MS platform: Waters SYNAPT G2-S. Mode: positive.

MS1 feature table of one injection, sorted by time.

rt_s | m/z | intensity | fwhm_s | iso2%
303 | 309.934 | 1.1e2 | 6 | -
305 | 126.964 | 3.7e2 | 3 | -
305 | 201.882 | 1.8e2 | 8 | -
305 | 144.985 | 1.5e2 | 6 | -
305 | 109.962 | 1.5e2 | 10 | -
306 | 172.971 | 2.7e2 | 3 | -
306 | 100.950 | 2.5e2 | 4 | -
306 | 136.924 | 2.2e2 | 5 | -
306 | 284.292 | 1.5e2 | 4 | -
306 | 383.261 | 1.3e2 | 7 | -
306 | 139.975 | 9.5e1 | 5 | -
306 | 156.071 | 7.7e1 | 3 | -
306 | 192.937 | 2.1e2 | 8 | -
306 | 122.052 | 1.9e2 | 13 | -
306 | 268.909 | 1.6e2 | 3 | -
306 | 94.958 | 1.5e2 | 11 | -
306 | 114.084 | 1.3e2 | 5 | -
306 | 130.959 | 2.1e2 | 6 | -
306 | 214.137 | 2.1e2 | 7 | -
306 | 179.057 | 1.7e2 | 4 | -
306 | 154.982 | 1.1e2 | 2 | -
306 | 144.073 | 2.6e2 | 3 | -
306 | 93.967 | 1.3e2 | 4 | -
306 | 317.048 | 1.1e2 | 3 | -
306 | 199.143 | 1.1e2 | 4 | -
307 | 195.996 | 9.6e1 | 4 | -
307 | 77.032 | 8.6e1 | 4 | -
307 | 112.964 | 1.7e2 | 5 | -
307 | 229.137 | 1.5e2 | 3 | -
307 | 429.244 | 1.0e2 | 7 | -
307 | 272.877 | 9.4e1 | 3 | -
308 | 173.042 | 3.5e2 | 9 | -
308 | 233.072 | 1.5e2 | 7 | -
308 | 89.932 | 1.4e2 | 7 | -
308 | 127.949 | 9.9e1 | 3 | -
308 | 98.978 | 1.2e2 | 2 | -
308 | 130.001 | 1.2e2 | 6 | -
308 | 151.916 | 2.4e2 | 4 | -
308 | 141.975 | 1.4e2 | 4 | -
309 | 230.886 | 2.8e2 | 6 | -
309 | 161.005 | 2.6e2 | 6 | -
309 | 191.933 | 1.4e2 | 5 | -
309 | 114.999 | 1.2e2 | 13 | -
309 | 141.103 | 1.2e2 | 6 | -
309 | 177.120 | 9.6e1 | 4 | -
309 | 223.984 | 8.7e1 | 3 | -
310 | 173.072 | 3.5e2 | 4 | -
310 | 136.914 | 1.4e2 | 7 | -
310 | 139.957 | 1.3e2 | 18 | -
310 | 124.080 | 8.8e1 | 4 | -
311 | 124.949 | 1.7e2 | 3 | -
311 | 184.989 | 1.0e2 | 7 | -
311 | 190.926 | 2.6e2 | 2 | -
311 | 181.104 | 1.7e2 | 2 | -
311 | 130.059 | 1.7e2 | 5 | -
311 | 143.953 | 1.6e2 | 6 | -
311 | 100.924 | 1.4e2 | 4 | -
311 | 235.023 | 1.0e2 | 4 | -
311 | 136.105 | 1.0e2 | 4 | -
311 | 120.004 | 8.7e1 | 5 | -
311 | 182.955 | 2.6e2 | 6 | -
311 | 177.942 | 1.6e2 | 11 | -
312 | 131.923 | 2.0e2 | 6 | -
312 | 125.101 | 1.7e2 | 6 | -
312 | 156.956 | 1.5e2 | 9 | -
312 | 167.911 | 1.4e2 | 3 | -
312 | 191.935 | 2.9e2 | 5 | -
312 | 145.029 | 1.7e2 | 3 | -
312 | 101.932 | 1.7e2 | 3 | -
312 | 154.975 | 1.4e2 | 5 | -
312 | 140.061 | 1.1e2 | 6 | -
312 | 207.982 | 8.9e1 | 5 | -
312 | 114.084 | 6.1e1 | 3 | -
313 | 144.075 | 2.3e2 | 7 | -
313 | 141.978 | 2.1e2 | 5 | -
313 | 138.956 | 1.8e2 | 1 | -
313 | 272.876 | 1.3e2 | 3 | -
313 | 140.955 | 7.3e1 | 3 | -
313 | 236.932 | 7.2e1 | 1 | -
314 | 312.324 | 2.0e2 | 10 | -
314 | 140.990 | 1.5e2 | 2 | -
314 | 98.978 | 1.3e2 | 5 | -
314 | 105.947 | 7.0e1 | 8 | -
314 | 195.118 | 1.8e2 | 3 | -
314 | 154.978 | 1.6e2 | 4 | -
314 | 150.908 | 1.2e2 | 2 | -
314 | 140.961 | 1.9e2 | 8 | -
314 | 135.074 | 8.1e1 | 3 | -
314 | 152.973 | 8.1e1 | 3 | -
314 | 142.958 | 2.6e2 | 9 | -
314 | 166.952 | 2.5e2 | 6 | -
314 | 284.292 | 1.8e2 | 4 | -
314 | 136.105 | 1.5e2 | 6 | -
314 | 181.979 | 1.1e2 | 3 | -
315 | 102.005 | 3.5e2 | 4 | -
315 | 192.936 | 2.3e2 | 5 | -
315 | 105.026 | 1.4e2 | 10 | -
315 | 184.987 | 1.1e2 | 5 | -
315 | 183.107 | 3.5e2 | 3 | -
315 | 125.979 | 3.3e2 | 5 | -
315 | 170.972 | 2.3e2 | 17 | -
315 | 151.915 | 1.9e2 | 4 | -
315 | 116.022 | 1.7e2 | 3 | -
316 | 209.975 | 1.1e2 | 9 | -
317 | 230.887 | 2.8e2 | 4 | -
317 | 177.124 | 1.3e2 | 6 | -
317 | 95.966 | 1.3e2 | 9 | -
318 | 134.936 | 1.2e2 | 6 | -
318 | 171.971 | 1.1e2 | 5 | -
318 | 317.050 | 7.9e1 | 5 | -
318 | 112.948 | 2.2e2 | 5 | -
318 | 179.056 | 1.8e2 | 5 | -
318 | 214.138 | 1.7e2 | 6 | -
318 | 302.077 | 1.2e2 | 6 | -
318 | 220.108 | 9.9e1 | 6 | -
319 | 229.139 | 2.5e2 | 3 | -
319 | 181.928 | 2.0e2 | 6 | -
319 | 98.963 | 1.4e2 | 7 | -
319 | 130.058 | 2.1e2 | 5 | -
319 | 94.957 | 1.6e2 | 10 | -
319 | 163.105 | 1.2e2 | 11 | -
319 | 222.957 | 1.1e2 | 5 | -
319 | 86.011 | 9.5e1 | 3 | -
320 | 279.861 | 1.4e2 | 3 | -
320 | 182.183 | 1.4e2 | 5 | -
320 | 161.090 | 1.2e2 | 5 | -
321 | 149.017 | 2.1e2 | 6 | -
321 | 127.972 | 1.9e2 | 11 | -
321 | 136.914 | 1.9e2 | 3 | -
321 | 130.000 | 1.6e2 | 3 | -
321 | 201.881 | 1.5e2 | 8 | -
321 | 112.962 | 1.3e2 | 11 | -
321 | 126.980 | 1.1e2 | 9 | -
321 | 140.063 | 1.1e2 | 2 | -
321 | 195.906 | 4.1e2 | 4 | -
321 | 192.943 | 1.9e2 | 10 | -
321 | 293.109 | 1.5e2 | 6 | -
321 | 155.111 | 1.4e2 | 6 | -
321 | 91.047 | 1.1e2 | 6 | -
321 | 187.121 | 1.1e2 | 8 | -
321 | 156.884 | 1.0e2 | 4 | -
321 | 114.084 | 9.0e1 | 3 | -
321 | 209.924 | 3.1e2 | 3 | -
321 | 174.121 | 1.3e2 | 3 | -
321 | 184.878 | 1.2e2 | 8 | -
321 | 145.029 | 1.0e2 | 4 | -
321 | 222.123 | 7.8e1 | 7 | -
321 | 124.950 | 6.8e1 | 3 | -
322 | 233.070 | 1.9e2 | 2 | -
322 | 195.118 | 1.6e2 | 2 | -
322 | 179.058 | 1.3e2 | 6 | -
322 | 111.961 | 2.2e2 | 3 | -
322 | 246.859 | 1.6e2 | 5 | -
322 | 99.961 | 1.5e2 | 4 | -
322 | 136.917 | 1.4e2 | 4 | -
322 | 89.053 | 1.1e2 | 3 | -
322 | 138.982 | 9.1e1 | 8 | -
323 | 182.956 | 3.2e2 | 4 | -
323 | 223.903 | 1.5e2 | 2 | -
323 | 192.938 | 1.3e2 | 3 | -
323 | 109.962 | 1.2e2 | 2 | -
323 | 441.303 | 8.8e1 | 3 | -
323 | 191.913 | 1.5e2 | 5 | -
323 | 135.984 | 1.3e2 | 7 | -
324 | 192.155 | 2.6e2 | 6 | -
324 | 413.268 | 1.9e2 | 9 | -
324 | 134.935 | 1.5e2 | 6 | -
324 | 136.104 | 1.4e2 | 5 | -
324 | 143.952 | 1.4e2 | 4 | -
324 | 102.006 | 4.2e2 | 5 | -
324 | 197.123 | 2.8e2 | 8 | -
324 | 218.103 | 1.9e2 | 4 | -
324 | 136.923 | 1.8e2 | 5 | -
324 | 157.997 | 1.4e2 | 15 | -
324 | 141.929 | 1.4e2 | 3 | -
324 | 312.322 | 1.3e2 | 5 | -
325 | 110.002 | 1.4e2 | 5 | -
325 | 149.014 | 1.2e2 | 6 | -
325 | 113.932 | 1.0e2 | 4 | -
325 | 171.143 | 4.2e2 | 11 | -
325 | 190.928 | 3.6e2 | 4 | -
325 | 174.143 | 2.3e2 | 4 | -
325 | 262.131 | 2.2e2 | 8 | -
325 | 158.081 | 2.1e2 | 4 | -
325 | 309.935 | 1.3e2 | 5 | -
325 | 177.945 | 1.2e2 | 3 | -
325 | 142.957 | 1.2e2 | 4 | -
326 | 191.133 | 1.5e2 | 3 | -
326 | 279.862 | 1.2e2 | 3 | -
326 | 170.089 | 1.0e2 | 4 | -
326 | 171.026 | 1.0e2 | 8 | -
326 | 184.986 | 1.9e2 | 5 | -
326 | 138.956 | 1.5e2 | 6 | -
327 | 429.246 | 1.8e2 | 1 | -
327 | 225.103 | 1.1e2 | 4 | -
327 | 233.073 | 1.1e2 | 4 | -
327 | 140.988 | 9.8e1 | 6 | -
327 | 97.953 | 8.0e1 | 4 | -
328 | 239.145 | 4.0e2 | 7 | -
328 | 125.979 | 3.6e2 | 6 | -
